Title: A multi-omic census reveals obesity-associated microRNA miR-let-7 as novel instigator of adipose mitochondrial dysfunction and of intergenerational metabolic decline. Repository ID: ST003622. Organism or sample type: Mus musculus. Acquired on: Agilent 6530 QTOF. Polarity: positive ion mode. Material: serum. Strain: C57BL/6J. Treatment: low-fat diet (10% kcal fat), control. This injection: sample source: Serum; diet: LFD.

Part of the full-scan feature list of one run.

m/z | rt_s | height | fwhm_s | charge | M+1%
802.902 | 264 | 1.3e4 | 2 | 2 | 85
275.101 | 264 | 8.3e3 | 2 | - | -
446.259 | 264 | 4.6e4 | 2 | 1 | 21
451.215 | 264 | 2.0e4 | 2 | 1 | 22
149.023 | 265 | 6.6e3 | 2 | - | -
314.217 | 265 | 6.7e3 | 2 | 1 | 17
476.306 | 266 | 3.0e4 | 2 | 1 | 22
481.262 | 266 | 9.7e3 | 2 | 1 | 19
416.249 | 266 | 5.7e3 | 2 | 1 | 20
391.184 | 266 | 5.9e3 | 2 | - | -
388.706 | 266 | 5.8e3 | 2 | 2 | 44
215.126 | 267 | 5.0e4 | 4 | - | -
193.144 | 267 | 1.8e4 | 4 | 1 | 13
400.218 | 267 | 5.3e3 | 2 | - | -
490.286 | 268 | 1.8e4 | 2 | 1 | 22
495.241 | 268 | 1.2e4 | 2 | 1 | 20
180.066 | 268 | 2.1e5 | 2 | 1 | 10
105.034 | 268 | 6.9e4 | 2 | 1 | 8
413.044 | 268 | 5.9e3 | 2 | 1 | 26
275.012 | 268 | 5.8e3 | 2 | 1 | 19
202.048 | 268 | 4.5e3 | 2 | 1 | 17
77.039 | 269 | 9.2e3 | 2 | 1 | 11
279.170 | 269 | 5.0e3 | 2 | - | -
520.333 | 269 | 1.4e4 | 2 | 1 | 33
525.287 | 269 | 6.3e3 | 2 | 1 | 24
298.162 | 270 | 5.5e3 | 2 | 1 | 21
534.311 | 271 | 1.0e4 | 2 | 1 | 27
539.268 | 271 | 4.4e3 | 2 | 1 | 24
564.359 | 272 | 9.1e3 | 2 | 1 | 36
977.494 | 272 | 7.3e3 | 3 | 1 | 16
977.244 | 272 | 7.2e3 | 3 | 2 | 92
210.110 | 273 | 1.1e4 | 2 | - | -
754.523 | 273 | 7.2e3 | 2 | 3 | 86
905.429 | 273 | 5.8e3 | 3 | - | -
905.027 | 273 | 4.7e3 | 3 | 1 | 38
170.117 | 273 | 4.4e3 | 3 | - | -
754.358 | 274 | 6.2e3 | 2 | 3 | 114
905.233 | 274 | 6.1e3 | 3 | - | -
905.628 | 274 | 4.6e3 | 3 | - | -
271.116 | 274 | 6.4e3 | 3 | - | -
578.336 | 275 | 5.0e3 | 2 | 1 | 23
263.069 | 275 | 6.3e4 | 2 | 1 | 12
285.051 | 275 | 1.6e4 | 2 | 1 | 10
608.383 | 275 | 6.5e3 | 2 | 1 | 33
226.105 | 275 | 6.4e3 | 3 | - | -
525.129 | 275 | 5.4e3 | 2 | 1 | 30
225.112 | 276 | 4.7e3 | 2 | - | -
652.411 | 278 | 4.7e3 | 2 | - | -
260.186 | 279 | 5.0e4 | 2 | 1 | 14
427.197 | 279 | 8.0e3 | 2 | 1 | 22
137.132 | 279 | 4.7e3 | 4 | 1 | 12
194.082 | 279 | 2.4e4 | 2 | 1 | 10
174.113 | 281 | 1.2e4 | 2 | 1 | 11
226.145 | 281 | 6.9e3 | 2 | 1 | 16
614.346 | 281 | 5.5e3 | 2 | 2 | 71
474.288 | 282 | 5.5e3 | 2 | 2 | 55
312.142 | 282 | 1.7e4 | 2 | - | -
290.160 | 282 | 5.6e3 | 2 | - | -
361.012 | 286 | 7.5e3 | 3 | 1 | 19
307.095 | 286 | 4.4e5 | 2 | 1 | 13
329.077 | 286 | 1.6e5 | 3 | 1 | 13
613.181 | 286 | 1.6e5 | 2 | 1 | 26
635.163 | 286 | 9.6e4 | 2 | 1 | 27
657.144 | 286 | 4.0e4 | 2 | 1 | 26
345.048 | 286 | 1.4e4 | 3 | 1 | 16
651.131 | 286 | 1.3e4 | 2 | 1 | 30
667.100 | 286 | 1.1e4 | 2 | - | -
973.186 | 286 | 8.2e3 | 2 | 1 | 42
673.118 | 286 | 6.8e3 | 2 | 1 | 27
985.211 | 286 | 4.9e3 | 2 | 1 | 44
181.011 | 287 | 6.2e3 | 3 | 2 | 14
304.191 | 287 | 2.4e4 | 2 | 1 | 19
361.015 | 287 | 7.7e3 | 3 | 1 | 19
417.130 | 287 | 4.3e3 | 2 | - | -
296.149 | 287 | 6.7e3 | 2 | - | -
811.401 | 288 | 1.0e4 | 2 | 1 | 46
833.383 | 288 | 4.5e3 | 2 | 1 | 40
933.460 | 289 | 1.5e5 | 2 | 2 | 105
622.643 | 289 | 4.6e4 | 2 | 3 | 107
944.450 | 289 | 4.0e4 | 2 | 2 | 107
955.442 | 289 | 7.7e3 | 2 | 2 | 117
952.435 | 289 | 4.7e3 | 3 | 2 | 109
629.970 | 289 | 4.3e3 | 2 | 3 | 102
174.113 | 290 | 4.9e3 | 2 | 1 | 9
285.132 | 291 | 8.4e3 | 2 | 1 | 14
208.097 | 291 | 4.4e3 | 2 | - | -
983.480 | 291 | 6.5e3 | 3 | - | -
417.130 | 292 | 7.4e3 | 2 | - | -
376.138 | 292 | 8.0e3 | 2 | 1 | 22
174.113 | 293 | 1.7e4 | 1 | 1 | 9
395.086 | 293 | 5.9e3 | 1 | - | -
304.192 | 293 | 5.8e3 | 1 | - | -
981.199 | 293 | 4.6e3 | 4 | - | -
980.911 | 293 | 4.3e3 | 2 | - | -
351.121 | 293 | 1.8e5 | 2 | 1 | 14
373.103 | 293 | 1.5e5 | 1 | 1 | 16
389.076 | 293 | 1.2e4 | 1 | 1 | 17
745.198 | 293 | 1.0e4 | 1 | 1 | 33
701.234 | 293 | 2.2e4 | 2 | - | -
395.148 | 299 | 4.1e5 | 2 | 1 | 17
417.130 | 299 | 2.9e5 | 3 | 1 | 17
833.250 | 299 | 2.9e4 | 2 | 1 | 34
789.286 | 299 | 2.3e4 | 2 | 1 | 38
433.103 | 299 | 2.1e4 | 3 | 1 | 15
811.267 | 299 | 5.6e3 | 2 | 1 | 31
849.222 | 299 | 5.6e3 | 2 | 1 | 36
845.388 | 300 | 5.9e3 | 2 | - | -
439.111 | 301 | 7.4e3 | 4 | 1 | 20
483.139 | 303 | 9.2e3 | 3 | - | -
439.174 | 304 | 4.7e5 | 2 | 1 | 20
461.156 | 304 | 2.9e5 | 3 | 1 | 19
477.128 | 304 | 2.3e4 | 3 | 1 | 20
921.301 | 304 | 2.0e4 | 2 | 1 | 42
937.275 | 304 | 4.8e3 | 3 | 1 | 40
308.150 | 304 | 7.7e3 | 2 | 1 | 21
483.200 | 308 | 2.3e5 | 2 | 1 | 21
505.182 | 308 | 1.7e5 | 3 | 1 | 21
521.155 | 308 | 1.7e4 | 3 | 1 | 20
527.227 | 310 | 3.6e5 | 2 | 1 | 24
549.208 | 310 | 2.0e5 | 2 | 1 | 23
544.252 | 310 | 3.9e4 | 2 | 1 | 27
565.181 | 311 | 2.1e4 | 3 | 1 | 26
571.252 | 313 | 2.1e5 | 2 | 1 | 25
593.235 | 313 | 1.3e5 | 2 | 1 | 26
588.279 | 313 | 9.3e4 | 2 | 1 | 26
609.207 | 313 | 1.6e4 | 2 | 1 | 23
615.217 | 313 | 3.2e4 | 2 | - | -
632.305 | 315 | 8.9e4 | 2 | 1 | 28
653.234 | 315 | 9.1e3 | 2 | 1 | 34
615.278 | 315 | 8.2e4 | 2 | 1 | 30
637.260 | 315 | 7.7e4 | 3 | 1 | 29
207.159 | 315 | 2.8e4 | 2 | 1 | 11
659.242 | 315 | 2.0e4 | 2 | 1 | 32
229.141 | 315 | 1.3e4 | 2 | - | -
224.186 | 315 | 1.0e4 | 2 | 1 | 15
676.330 | 317 | 5.5e4 | 2 | 1 | 31
681.286 | 317 | 4.7e4 | 2 | 1 | 31
659.302 | 317 | 3.3e4 | 2 | 1 | 30
697.262 | 317 | 5.1e3 | 3 | 1 | 37
720.357 | 319 | 2.8e4 | 2 | 1 | 30
725.312 | 319 | 2.3e4 | 2 | 1 | 35
703.330 | 319 | 1.5e4 | 2 | 1 | 37
769.337 | 320 | 7.0e3 | 2 | 1 | 35
764.382 | 320 | 9.7e3 | 2 | 1 | 35
183.101 | 320 | 5.7e3 | 2 | 1 | 13
747.354 | 320 | 4.8e3 | 2 | - | -
100.076 | 323 | 5.6e3 | 9 | - | -
121.051 | 323 | 3.0e4 | 16 | 1 | 8
249.110 | 325 | 1.2e5 | 3 | 1 | 13
244.155 | 325 | 1.7e5 | 2 | 1 | 13
227.128 | 325 | 1.6e5 | 2 | 1 | 13
265.084 | 325 | 1.3e4 | 3 | 1 | 13
165.090 | 325 | 1.0e4 | 2 | 1 | 13
133.085 | 325 | 4.3e3 | 2 | - | -
191.070 | 327 | 3.9e4 | 2 | 1 | 11
209.082 | 327 | 1.9e4 | 2 | 1 | 12
288.181 | 328 | 3.2e5 | 2 | 1 | 15
271.155 | 328 | 3.1e5 | 2 | 1 | 15
77.039 | 328 | 4.8e3 | 7 | 1 | 13
293.137 | 328 | 2.5e5 | 2 | 1 | 15
309.110 | 328 | 2.0e4 | 3 | 1 | 18
202.143 | 329 | 5.0e3 | 2 | 1 | 19
258.131 | 329 | 4.7e3 | 2 | - | -
332.207 | 330 | 6.0e5 | 2 | 1 | 17
337.162 | 330 | 3.2e5 | 2 | 1 | 17
315.180 | 330 | 1.8e5 | 2 | 1 | 16
353.136 | 330 | 2.7e4 | 2 | 1 | 19
376.234 | 332 | 5.8e5 | 2 | 1 | 21
381.189 | 332 | 2.4e5 | 2 | 1 | 19
359.207 | 332 | 8.0e4 | 2 | 1 | 21
397.162 | 332 | 2.5e4 | 2 | 1 | 20
302.160 | 332 | 5.3e3 | 2 | - | -
307.116 | 332 | 4.8e3 | 2 | 1 | 17
221.082 | 332 | 4.7e3 | 2 | - | -
623.245 | 332 | 4.3e3 | 2 | 1 | 44
420.260 | 333 | 5.1e5 | 2 | 1 | 22
425.215 | 333 | 1.2e5 | 2 | 1 | 21
403.233 | 333 | 4.2e4 | 2 | 1 | 24
441.189 | 333 | 2.4e4 | 2 | 1 | 26
346.187 | 334 | 4.5e3 | 2 | - | -
464.286 | 334 | 3.1e5 | 2 | 1 | 24
469.241 | 334 | 6.5e4 | 2 | 1 | 25
485.214 | 334 | 1.8e4 | 2 | 1 | 24
447.258 | 334 | 1.7e4 | 2 | 1 | 24
508.312 | 335 | 1.6e5 | 2 | 1 | 25
513.267 | 335 | 3.2e4 | 2 | 1 | 31
529.239 | 335 | 1.0e4 | 2 | 1 | 26
491.285 | 335 | 6.9e3 | 2 | - | -
552.338 | 336 | 6.4e4 | 2 | 1 | 30
557.293 | 336 | 1.3e4 | 2 | 1 | 29
573.264 | 336 | 4.7e3 | 1 | 1 | 26
601.319 | 336 | 4.4e3 | 2 | 1 | 36
596.364 | 336 | 2.3e4 | 2 | 1 | 33
640.390 | 337 | 6.3e3 | 2 | 1 | 43
244.192 | 337 | 1.0e4 | 2 | 1 | 18
266.173 | 337 | 7.0e3 | 2 | 1 | 17
226.180 | 337 | 5.2e3 | 2 | - | -
406.202 | 340 | 5.0e3 | 2 | 1 | 32
274.274 | 341 | 2.3e4 | 2 | 1 | 22
175.075 | 342 | 7.8e3 | 2 | 1 | 15
193.087 | 342 | 6.0e3 | 3 | - | -
343.295 | 351 | 9.1e3 | 2 | - | -
365.277 | 351 | 8.7e3 | 2 | 1 | 26
228.269 | 353 | 6.2e4 | 2 | 1 | 17
256.300 | 354 | 2.9e4 | 2 | 1 | 22
616.176 | 354 | 8.7e3 | 3 | 1 | 40
603.196 | 359 | 8.9e3 | 3 | 1 | 32
360.202 | 360 | 6.5e3 | 2 | 1 | 18
302.306 | 360 | 4.8e3 | 2 | - | -
316.176 | 360 | 6.3e3 | 2 | - | -
647.219 | 361 | 6.9e3 | 4 | 1 | 39
647.224 | 362 | 7.3e3 | 4 | 1 | 37
227.126 | 365 | 4.3e4 | 2 | 1 | 12
205.143 | 365 | 1.5e4 | 2 | 1 | 10
87.044 | 365 | 6.8e3 | 2 | 1 | 5
340.358 | 370 | 5.3e3 | 2 | 1 | 30
304.300 | 371 | 4.5e3 | 2 | - | -
256.300 | 371 | 7.1e4 | 2 | 1 | 20
158.154 | 372 | 2.7e4 | 2 | 1 | 9
342.373 | 373 | 4.3e3 | 2 | 1 | 27
244.134 | 374 | 1.1e4 | 2 | - | -
340.357 | 375 | 6.3e3 | 2 | 1 | 29
121.051 | 378 | 4.6e4 | 163 | - | -
371.327 | 378 | 5.2e3 | 3 | - | -
298.348 | 379 | 6.1e3 | 2 | 1 | 19
271.188 | 379 | 4.4e3 | 2 | - | -
380.257 | 381 | 1.2e4 | 2 | 1 | 21
423.236 | 382 | 4.3e3 | 5 | - | -
402.358 | 383 | 1.9e4 | 2 | 1 | 28
177.054 | 384 | 2.7e4 | 2 | 1 | 11
223.097 | 384 | 2.0e4 | 2 | 1 | 15
149.023 | 384 | 8.8e3 | 2 | - | -
457.159 | 384 | 4.6e3 | 3 | 1 | 21
409.176 | 386 | 8.7e3 | 2 | 1 | 23
284.332 | 386 | 7.1e3 | 2 | - | -
235.134 | 387 | 4.5e3 | 3 | - | -
495.126 | 388 | 6.9e3 | 2 | - | -
326.379 | 390 | 1.9e5 | 2 | 1 | 23
501.165 | 391 | 5.5e3 | 4 | 1 | 27
485.190 | 391 | 9.4e3 | 4 | 1 | 22
480.235 | 391 | 4.5e3 | 5 | 1 | 32
430.390 | 394 | 3.4e4 | 2 | 1 | 27
494.324 | 395 | 8.9e3 | 3 | - | -
501.164 | 399 | 6.0e3 | 4 | 1 | 26
480.234 | 400 | 7.5e3 | 3 | 1 | 28
520.339 | 400 | 6.3e3 | 3 | 1 | 38
485.190 | 400 | 1.3e4 | 3 | 1 | 28
337.235 | 401 | 1.6e4 | 4 | 1 | 20
332.280 | 401 | 7.1e3 | 2 | 1 | 20
191.179 | 401 | 4.3e3 | 2 | - | -
544.340 | 404 | 1.3e4 | 2 | 1 | 37
566.322 | 404 | 4.5e3 | 2 | 1 | 34
307.188 | 404 | 1.2e4 | 5 | 1 | 20
520.341 | 405 | 4.5e4 | 3 | 1 | 31
104.107 | 405 | 2.9e4 | 5 | 1 | 6
542.323 | 405 | 1.6e4 | 2 | 1 | 32
200.201 | 413 | 5.1e3 | 2 | 1 | 17
496.341 | 416 | 1.0e4 | 4 | 1 | 30
267.173 | 418 | 1.9e5 | 2 | 1 | 13
289.154 | 418 | 5.0e4 | 2 | 1 | 14
98.984 | 418 | 4.0e4 | 2 | - | -
211.110 | 418 | 3.7e4 | 2 | 1 | 11
155.047 | 418 | 1.8e4 | 2 | 1 | 5
533.337 | 418 | 1.5e4 | 2 | 1 | 27
312.232 | 418 | 4.7e3 | 2 | - | -
368.426 | 419 | 1.3e4 | 3 | 1 | 29
243.136 | 420 | 5.4e3 | 2 | - | -
518.323 | 426 | 2.2e4 | 5 | 1 | 25
496.341 | 426 | 4.6e4 | 5 | 1 | 26
104.107 | 426 | 3.0e4 | 10 | 1 | 7
335.221 | 429 | 4.7e3 | 4 | 1 | 25
383.205 | 433 | 6.3e4 | 2 | 1 | 19
361.222 | 433 | 2.1e4 | 2 | 1 | 21
399.180 | 433 | 9.3e3 | 2 | - | -
378.249 | 433 | 8.2e3 | 2 | 1 | 27
144.982 | 435 | 6.3e4 | 3 | 1 | 5
103.956 | 435 | 1.7e4 | 3 | 1 | 3
101.075 | 435 | 5.3e3 | 87 | - | -
279.160 | 436 | 1.1e4 | 3 | 1 | 17
233.194 | 438 | 7.3e3 | 2 | 1 | 17
522.355 | 443 | 5.1e3 | 10 | 1 | 39
810.557 | 446 | 9.2e3 | 3 | 1 | 47
766.531 | 448 | 1.3e4 | 3 | 1 | 41
722.505 | 449 | 1.2e4 | 4 | 1 | 46
678.479 | 450 | 1.1e4 | 3 | 1 | 42
634.453 | 451 | 8.4e3 | 4 | 1 | 36
425.215 | 451 | 1.3e4 | 2 | 1 | 25
403.234 | 451 | 7.7e3 | 2 | 1 | 25
590.426 | 452 | 6.4e3 | 3 | 1 | 43
546.399 | 453 | 4.8e3 | 3 | 1 | 41
458.346 | 454 | 4.5e3 | 3 | - | -
442.302 | 457 | 7.2e3 | 52 | - | -
899.441 | 462 | 8.6e3 | 3 | 1 | 51
894.487 | 462 | 5.1e3 | 3 | 1 | 57
398.234 | 471 | 6.9e3 | 2 | 1 | 28
102.128 | 471 | 9.8e3 | 73 | - | -
341.267 | 477 | 1.5e4 | 2 | 1 | 17
429.319 | 477 | 6.0e3 | 3 | 1 | 26
468.391 | 477 | 5.6e3 | 3 | 1 | 30
385.293 | 477 | 1.3e4 | 2 | 1 | 22
380.338 | 477 | 1.3e4 | 3 | 1 | 27
424.364 | 477 | 8.6e3 | 3 | 1 | 31
319.285 | 477 | 5.9e3 | 2 | 1 | 22
336.311 | 477 | 1.4e4 | 3 | 1 | 21
419.317 | 480 | 4.0e5 | 35 | 1 | 29
100.076 | 480 | 4.0e4 | 101 | 1 | 6
149.023 | 480 | 1.4e4 | 17 | - | -
127.148 | 480 | 8.8e3 | 10 | 1 | 16
71.086 | 480 | 5.1e3 | 14 | 1 | 8
433.332 | 481 | 8.9e3 | 26 | 1 | 34
293.175 | 481 | 5.4e3 | 24 | - | -
275.165 | 481 | 8.2e3 | 23 | 1 | 21
226.950 | 489 | 9.3e3 | 3 | 1 | 6
226.952 | 489 | 1.1e4 | 5 | 1 | 5
441.296 | 492 | 4.7e4 | 11 | 1 | 28
859.597 | 492 | 9.3e3 | 6 | 1 | 60
107.966 | 492 | 3.1e4 | 2 | - | -
192.943 | 492 | 6.3e3 | 2 | - | -
64.016 | 493 | 7.8e4 | 8 | 1 | 3
158.963 | 493 | 1.3e4 | 6 | - | -
217.103 | 493 | 6.7e3 | 3 | 1 | 10
80.948 | 493 | 9.7e3 | 1 | - | -
311.124 | 494 | 1.0e4 | 2 | 1 | 15
216.921 | 494 | 5.9e3 | 1 | - | -
343.129 | 494 | 4.9e3 | 2 | - | -
90.977 | 495 | 2.8e4 | 4 | - | -
226.952 | 495 | 4.2e4 | 6 | - | -
362.926 | 495 | 1.2e4 | 6 | 1 | 7
566.888 | 495 | 9.5e3 | 4 | 1 | 12
702.862 | 495 | 7.7e3 | 4 | 1 | 13
770.848 | 495 | 6.7e3 | 4 | 1 | 20
906.823 | 495 | 5.2e3 | 4 | 1 | 23
974.810 | 495 | 4.6e3 | 4 | 1 | 17
430.913 | 495 | 1.2e4 | 6 | 1 | 11
498.900 | 495 | 1.0e4 | 5 | 1 | 9
634.876 | 495 | 7.6e3 | 3 | 1 | 13
294.939 | 495 | 6.8e3 | 6 | - | -
357.147 | 497 | 1.1e4 | 4 | 1 | 17
425.135 | 497 | 6.7e3 | 3 | 1 | 19
493.123 | 497 | 4.3e3 | 3 | 1 | 27
922.010 | 498 | 2.7e4 | 4 | 1 | 22
130.159 | 499 | 4.9e3 | 2 | 1 | 11
371.163 | 500 | 6.2e3 | 3 | - | -
406.203 | 500 | 6.9e3 | 2 | 1 | 26
228.269 | 500 | 1.4e4 | 2 | 1 | 17
340.357 | 500 | 5.7e3 | 2 | 1 | 22
256.300 | 501 | 1.3e4 | 2 | 1 | 19
326.378 | 501 | 4.0e4 | 2 | 1 | 25
284.331 | 501 | 6.9e3 | 2 | 1 | 32
127.148 | 504 | 5.7e3 | 67 | - | -
420.320 | 505 | 6.3e4 | 68 | - | -
421.322 | 506 | 1.2e4 | 68 | - | -
419.317 | 507 | 2.3e5 | 68 | - | -
457.278 | 507 | 5.2e3 | 40 | 1 | 30
149.023 | 515 | 1.0e4 | 60 | - | -
275.165 | 516 | 5.4e3 | 68 | - | -
368.425 | 517 | 6.6e3 | 4 | 1 | 36
103.956 | 524 | 1.1e4 | 75 | - | -
433.331 | 534 | 1.3e4 | 65 | - | -
102.128 | 537 | 1.1e4 | 64 | - | -
105.954 | 540 | 5.0e3 | 73 | - | -
146.980 | 541 | 1.9e4 | 74 | - | -
144.982 | 542 | 4.0e4 | 74 | - | -
101.075 | 549 | 4.9e3 | 77 | - | -
184.986 | 570 | 7.9e4 | 7 | 1 | 8
145.957 | 570 | 1.0e4 | 8 | - | -
188.979 | 570 | 4.3e3 | 6 | - | -
143.959 | 570 | 2.9e4 | 7 | - | -
99.969 | 570 | 1.6e4 | 8 | - | -
140.995 | 571 | 1.0e4 | 8 | - | -
98.962 | 571 | 7.6e3 | 8 | - | -
90.508 | 571 | 3.1e4 | 9 | - | -
91.505 | 571 | 1.3e4 | 9 | - | -
101.965 | 571 | 6.9e3 | 8 | - | -
100.076 | 573 | 3.4e4 | 76 | - | -
859.606 | 573 | 5.6e3 | 6 | 1 | 64
457.274 | 573 | 7.0e3 | 29 | - | -
84.960 | 575 | 5.0e3 | 7 | - | -
167.013 | 576 | 9.4e3 | 7 | 1 | 8
125.986 | 576 | 2.0e4 | 7 | - | -
81.521 | 576 | 6.3e3 | 7 | - | -
287.889 | 580 | 1.2e4 | 7 | - | -
141.959 | 581 | 5.9e4 | 17 | - | -
97.969 | 581 | 1.1e4 | 16 | - | -
182.985 | 582 | 3.4e4 | 17 | 1 | 11
122.964 | 582 | 6.5e3 | 18 | - | -
172.957 | 585 | 1.7e4 | 2 | 1 | 11
131.930 | 585 | 1.0e4 | 2 | - | -
199.978 | 587 | 5.3e3 | 3 | - | -
81.938 | 588 | 5.3e3 | 18 | - | -
